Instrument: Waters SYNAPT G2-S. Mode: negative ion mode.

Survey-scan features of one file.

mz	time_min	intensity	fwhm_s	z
379.163	2.98	3.9e2	7	-
359.135	3.00	2.1e3	4	-
424.164	3.00	8.6e2	4	-
547.116	3.00	4.7e2	9	-
343.104	3.00	4.2e2	9	-
685.172	3.00	3.7e2	6	-
791.244	3.00	3.4e2	5	-
239.090	3.02	4.3e3	6	1
416.157	3.02	3.4e3	3	-
155.108	3.02	3.1e3	4	1
206.082	3.02	2.3e3	4	-
427.198	3.02	2.1e3	5	1
595.133	3.02	2.1e3	6	1
273.007	3.02	1.7e3	42	-
491.157	3.02	1.7e3	4	-
337.058	3.02	1.6e3	3	-
319.214	3.02	1.1e3	6	-
196.061	3.02	8.0e2	4	-
268.120	3.02	6.2e2	7	-
447.186	3.02	4.6e2	11	-
285.040	3.03	3.3e3	4	1
283.061	3.03	2.5e3	3	-
413.146	3.03	2.4e3	4	-
203.082	3.03	1.1e3	3	-
225.113	3.03	7.2e2	12	-
227.038	3.03	6.3e2	28	-
331.140	3.03	5.8e2	11	-
339.016	3.03	5.2e2	4	-
299.151	3.03	5.0e2	18	-
366.023	3.03	4.5e2	34	-
429.084	3.03	2.9e2	7	-
303.109	3.05	3.5e3	4	-
120.045	3.05	2.6e3	4	-
318.138	3.05	1.8e3	6	-
296.114	3.05	1.0e3	3	-
342.100	3.05	5.2e2	15	-
463.127	3.05	4.7e2	8	-
213.113	3.05	3.4e2	7	-
320.142	3.05	2.8e2	5	-
319.065	3.07	3.1e3	4	-
273.171	3.07	2.2e3	5	-
469.101	3.07	1.9e3	5	-
338.112	3.07	5.0e2	5	-
491.087	3.07	4.8e2	7	-
415.198	3.07	3.3e2	13	-
294.099	3.08	3.3e3	4	-
258.135	3.08	3.2e3	4	-
397.151	3.08	2.7e3	4	-
365.019	3.08	2.6e3	43	-
287.150	3.08	2.3e3	6	-
299.056	3.08	2.2e3	5	-
403.162	3.08	2.1e3	4	-
364.999	3.08	1.6e3	17	-
524.218	3.08	1.4e3	7	-
637.142	3.08	1.3e3	6	-
387.108	3.08	1.2e3	4	-
380.177	3.08	1.2e3	5	-
295.130	3.08	1.2e3	5	-
469.076	3.08	1.1e3	4	-
129.092	3.08	9.6e2	7	-
545.064	3.08	8.3e2	6	-
405.214	3.08	7.6e2	5	-
333.193	3.08	7.1e2	11	-
333.154	3.08	6.8e2	7	-
527.045	3.08	6.7e2	21	-
226.018	3.08	6.3e2	6	-
492.159	3.08	5.8e2	7	-
304.125	3.08	5.6e2	8	-
301.087	3.08	4.4e2	9	-
263.006	3.08	4.2e2	6	-
305.063	3.08	4.1e2	6	-
214.966	3.08	3.7e2	19	-
272.023	3.10	3.3e3	5	-
292.048	3.10	3.0e3	7	-
248.006	3.10	3.0e3	9	1
289.166	3.10	2.4e3	7	-
309.102	3.10	2.0e3	12	1
504.086	3.10	1.6e3	5	-
536.132	3.10	1.2e3	6	-
348.149	3.10	1.0e3	8	-
107.049	3.10	8.8e2	14	-
347.101	3.10	6.5e2	5	-
341.090	3.10	5.0e2	9	-
427.163	3.10	3.8e2	18	-
401.147	3.10	2.8e2	7	-
222.077	3.12	3.5e3	12	1
240.124	3.12	3.3e3	5	-
405.121	3.12	3.2e3	4	-
231.087	3.12	2.0e3	6	-
373.150	3.12	1.3e3	6	-
518.168	3.12	7.7e2	5	-
187.097	3.12	7.6e2	11	-
387.076	3.12	7.0e2	4	-
287.187	3.12	6.7e2	5	-
397.113	3.12	6.3e2	14	-
321.155	3.12	5.3e2	9	-
200.001	3.12	4.2e2	13	-
443.192	3.12	3.5e2	10	-
260.151	3.12	3.4e2	10	-
433.078	3.15	5.0e3	5	-
375.130	3.15	3.2e3	6	1
209.045	3.15	1.5e3	5	-
283.155	3.15	1.5e3	6	-
451.127	3.15	1.3e3	6	-
223.062	3.15	7.8e2	5	-
362.090	3.15	6.8e2	4	-
253.145	3.15	5.9e2	4	-
178.051	3.15	4.5e2	20	-
322.123	3.15	3.7e2	10	-
598.125	3.15	3.2e2	27	-
151.039	3.15	2.8e2	20	-
183.102	3.16	4.1e3	5	-
211.061	3.16	2.9e3	5	-
417.176	3.16	1.1e3	7	-
565.122	3.16	8.7e2	12	1
315.182	3.16	7.1e2	6	-
124.007	3.16	6.8e2	11	-
269.102	3.16	5.5e2	13	-
407.196	3.16	4.7e2	6	-
321.063	3.16	4.4e2	8	-
282.098	3.16	4.1e2	11	-
239.129	3.16	4.1e2	6	-
467.154	3.16	3.5e2	8	-
431.193	3.18	4.6e3	4	1
379.213	3.18	3.0e3	4	-
429.178	3.18	1.4e3	7	1
489.141	3.18	1.2e3	4	-
307.141	3.18	1.2e3	4	-
262.112	3.18	1.0e3	5	-
372.148	3.18	5.2e2	7	-
411.132	3.18	5.1e2	13	-
253.072	3.18	3.6e2	7	-
402.192	3.18	3.6e2	9	-
539.121	3.18	3.5e2	9	-
367.016	3.18	3.4e2	21	-
257.140	3.18	3.4e2	10	-
419.192	3.18	3.2e2	21	-
403.198	3.20	4.1e3	5	1
248.093	3.20	3.3e3	4	-
171.102	3.20	2.1e3	5	-
243.123	3.20	1.9e3	5	-
199.134	3.20	1.8e3	4	-
467.086	3.20	1.7e3	4	-
358.150	3.20	1.4e3	7	-
157.087	3.20	1.4e3	3	-
415.124	3.20	1.0e3	5	-
459.095	3.20	8.1e2	3	-
162.022	3.20	7.9e2	5	-
445.171	3.20	6.4e2	5	-
379.177	3.20	5.6e2	11	-
547.148	3.20	4.4e2	13	-
371.083	3.20	3.9e2	8	-
302.055	3.20	3.6e2	12	-
364.167	3.20	3.1e2	5	-
273.171	3.22	3.6e3	4	-
175.025	3.22	3.5e3	10	1
637.143	3.22	3.2e3	6	1
256.119	3.22	1.8e3	4	-
418.209	3.22	1.6e3	5	-
526.039	3.22	1.6e3	57	-
439.162	3.22	1.5e3	5	-
306.138	3.22	1.4e3	10	-
236.094	3.22	1.3e3	4	-
481.102	3.22	1.1e3	3	-
383.134	3.22	1.0e3	4	-
527.034	3.22	9.4e2	11	-
389.146	3.22	8.1e2	3	-
215.129	3.22	7.6e2	18	-
226.108	3.22	7.5e2	5	-
363.018	3.22	4.3e2	21	-
681.208	3.22	4.3e2	8	-
735.108	3.22	4.0e2	7	-
314.057	3.22	3.8e2	6	-
343.141	3.22	2.8e2	10	-
217.145	3.23	4.7e3	4	-
237.125	3.23	4.4e3	3	-
158.061	3.23	4.3e3	4	-
381.014	3.23	3.6e3	64	1
401.065	3.23	2.2e3	3	-
186.056	3.23	2.1e3	4	-
403.161	3.23	1.9e3	5	-
306.996	3.23	8.2e2	36	-
382.017	3.23	7.5e2	17	-
320.079	3.23	5.9e2	5	-
445.216	3.23	2.8e2	6	-
195.114	3.25	2.5e3	3	-
508.224	3.25	2.3e3	5	1
308.154	3.25	1.9e3	8	-
229.108	3.25	1.2e3	4	-
256.029	3.25	1.0e3	4	-
453.176	3.25	5.6e2	14	-
185.118	3.25	4.9e2	11	-
360.074	3.25	4.6e2	6	-
340.049	3.25	4.4e2	5	1
303.181	3.25	4.1e2	9	-
378.162	3.25	3.1e2	12	-
443.063	3.27	4.1e3	6	-
467.061	3.27	3.8e3	7	1
575.146	3.27	2.7e3	3	-
891.164	3.27	2.2e3	4	-
271.155	3.27	2.1e3	4	-
565.029	3.27	1.9e3	7	1
385.151	3.27	1.3e3	7	-
545.006	3.27	6.1e2	4	-
483.034	3.27	5.8e2	5	-
284.151	3.27	5.3e2	6	-
186.114	3.27	4.7e2	8	-
502.177	3.27	4.1e2	11	-
580.999	3.27	3.8e2	4	-
335.170	3.27	3.4e2	7	-
346.132	3.28	3.7e3	5	-
267.030	3.28	2.8e3	6	1
433.115	3.28	2.7e3	6	1
113.024	3.28	2.5e3	10	-
389.182	3.28	1.7e3	6	-
435.224	3.28	1.4e3	14	-
475.090	3.28	1.0e3	6	1
213.077	3.28	8.8e2	5	-
541.029	3.28	7.5e2	7	-
443.195	3.28	5.7e2	5	-
333.155	3.28	5.0e2	6	-
212.094	3.28	4.1e2	5	-
239.035	3.28	3.6e2	20	-
523.146	3.28	3.3e2	14	-
258.135	3.30	4.7e3	6	-
418.208	3.30	2.1e3	4	-
351.018	3.30	1.1e3	34	1
417.177	3.30	7.6e2	6	-
339.055	3.30	5.9e2	11	-
402.997	3.30	4.0e2	24	-
167.071	3.30	3.5e2	19	-
705.103	3.30	3.3e2	7	-
465.106	3.30	2.9e2	13	-
359.135	3.33	3.8e3	5	1
607.132	3.33	1.9e3	13	1
362.166	3.33	1.2e3	9	-
559.041	3.33	1.1e3	5	-
107.050	3.33	7.6e2	17	-
665.285	3.33	6.0e2	6	-
174.956	3.33	4.3e2	13	-
267.124	3.33	4.2e2	9	-
387.002	3.33	3.8e2	29	-
367.178	3.33	3.7e2	7	-
479.083	3.33	3.6e2	9	-
557.133	3.33	3.4e2	13	-
419.099	3.35	4.3e3	3	-
273.171	3.35	1.9e3	6	-
419.230	3.35	9.4e2	5	-
287.186	3.35	8.0e2	5	-
429.214	3.35	7.5e2	9	-
447.224	3.35	5.8e2	10	-
425.183	3.35	5.6e2	9	-
517.067	3.35	5.4e2	4	-
420.177	3.35	4.2e2	5	-
322.097	3.36	4.5e3	4	-
277.129	3.36	3.6e3	7	-
363.166	3.36	2.4e3	5	-
248.093	3.36	2.2e3	4	-
497.071	3.36	1.5e3	3	-
383.134	3.36	1.3e3	5	-
481.101	3.36	9.9e2	4	-
545.165	3.36	4.4e2	8	-
336.148	3.36	3.5e2	9	-
597.127	3.38	3.2e3	4	1
461.111	3.38	2.8e3	4	1
237.041	3.38	2.7e3	5	1
201.113	3.38	2.7e3	5	-
356.990	3.38	1.3e3	6	-
336.966	3.38	1.0e3	4	-
505.171	3.38	8.2e2	4	-
381.192	3.38	7.6e2	3	-
463.088	3.38	7.1e2	4	-
467.118	3.38	5.7e2	7	-
581.024	3.38	5.4e2	6	-
115.003	3.38	5.3e2	5	-
246.078	3.38	5.1e2	7	-
216.124	3.38	5.1e2	4	-
372.166	3.38	4.7e2	4	-
326.032	3.40	3.8e3	4	-
295.082	3.40	3.5e3	4	-
306.008	3.40	2.2e3	4	-
483.056	3.40	1.6e3	5	-
274.070	3.40	1.3e3	4	-
373.150	3.40	1.2e3	5	-
331.140	3.40	9.3e2	4	-
346.988	3.40	8.3e2	18	-
388.180	3.40	8.3e2	7	-
255.123	3.40	5.8e2	4	-
497.135	3.40	4.8e2	8	-
336.039	3.40	4.6e2	4	-
305.117	3.40	3.8e2	12	-
271.050	3.40	2.9e2	13	-
459.094	3.42	1.6e3	3	-
435.224	3.42	1.4e3	5	-
271.155	3.42	6.5e2	5	-
278.133	3.42	3.7e2	4	-
383.013	3.42	3.6e2	49	-
519.116	3.42	2.9e2	13	-
433.209	3.43	4.3e3	4	-
377.198	3.43	1.8e3	8	1
219.070	3.43	1.4e3	3	-
321.155	3.43	1.1e3	6	-
301.166	3.43	1.1e3	5	-
185.082	3.43	9.2e2	5	-
418.210	3.43	7.7e2	5	-
237.113	3.43	7.5e2	5	-
270.061	3.43	5.1e2	16	-
347.172	3.45	4.6e3	7	1
797.397	3.45	4.4e3	7	1
777.420	3.45	2.2e3	7	-
247.155	3.45	1.9e3	4	-
390.210	3.45	1.2e3	6	-
487.129	3.45	9.3e2	7	-
523.128	3.45	9.2e2	8	1
477.107	3.45	8.1e2	6	-
621.086	3.45	6.7e2	6	-
527.039	3.45	6.6e2	6	-
629.245	3.45	4.9e2	6	-
317.198	3.45	4.7e2	9	-
569.127	3.45	4.7e2	7	-
378.084	3.45	3.7e2	4	-
445.208	3.45	2.9e2	21	-
455.191	3.47	3.0e3	8	1
264.124	3.47	1.2e3	4	-
186.114	3.47	9.6e2	5	-
283.156	3.47	9.0e2	3	-
547.017	3.47	6.5e2	48	-
517.160	3.47	6.5e2	8	-
200.093	3.47	6.0e2	3	-
241.145	3.47	4.1e2	6	-
318.138	3.47	3.3e2	10	-
215.129	3.47	3.1e2	17	-
265.144	3.48	1.7e3	4	-
489.106	3.48	1.6e3	5	-
313.073	3.48	1.1e3	6	-
283.131	3.48	9.1e2	4	-
625.143	3.48	8.0e2	18	1
399.129	3.48	6.7e2	9	-
327.145	3.48	6.6e2	5	-
477.103	3.48	6.3e2	6	-
285.062	3.48	3.3e2	32	-
132.047	3.48	3.3e2	27	-
606.261	3.51	4.4e3	7	1
668.167	3.51	3.8e3	4	1
569.059	3.51	3.1e3	5	-
751.378	3.51	2.8e3	5	-
218.049	3.51	2.1e3	9	-
485.171	3.51	2.0e3	7	-
256.155	3.51	1.6e3	4	-
508.223	3.51	1.5e3	8	1
628.244	3.51	1.3e3	7	-
505.139	3.51	1.0e3	7	-
327.109	3.51	5.5e2	6	-
305.030	3.51	4.6e2	14	-
527.032	3.51	4.3e2	10	-
778.425	3.51	4.1e2	6	-
538.083	3.51	3.9e2	6	-
141.092	3.53	3.5e3	5	-
565.027	3.53	1.2e3	5	-
467.061	3.53	1.2e3	4	-
207.064	3.53	1.1e3	5	-
461.135	3.53	7.1e2	6	-
333.193	3.53	4.8e2	5	-
465.106	3.53	4.3e2	5	-
139.112	3.53	4.0e2	4	-
535.112	3.53	3.7e2	20	-
483.118	3.55	9.9e2	7	-
491.121	3.55	8.2e2	4	-
337.998	3.55	7.6e2	16	-
243.124	3.55	5.8e2	7	-
419.191	3.55	4.6e2	9	-
174.956	3.55	3.9e2	12	-
371.081	3.56	3.0e3	5	-
651.159	3.56	1.3e3	5	-
417.213	3.56	1.3e3	6	-
502.019	3.56	1.3e3	8	1
240.124	3.56	1.2e3	7	-
217.144	3.56	7.1e2	3	-
332.118	3.56	6.2e2	10	-
228.124	3.56	5.8e2	5	-
388.015	3.56	5.5e2	15	-
389.145	3.56	5.1e2	9	-
197.082	3.56	3.9e2	4	-
171.102	3.56	3.7e2	23	-
242.140	3.58	3.6e3	4	-
321.155	3.58	2.1e3	6	-
258.134	3.58	1.7e3	4	-
380.175	3.58	1.4e3	6	-
248.096	3.58	1.3e3	19	-
309.145	3.58	1.1e3	4	-
545.064	3.58	6.3e2	8	-
749.126	3.58	5.0e2	4	-
385.187	3.60	4.0e3	4	-
399.166	3.60	1.1e3	5	-
231.124	3.60	9.5e2	6	-
418.213	3.60	7.1e2	5	-
503.017	3.60	3.5e2	17	-
415.195	3.60	3.4e2	6	-
213.077	3.60	3.3e2	6	-
441.087	3.60	3.0e2	28	-
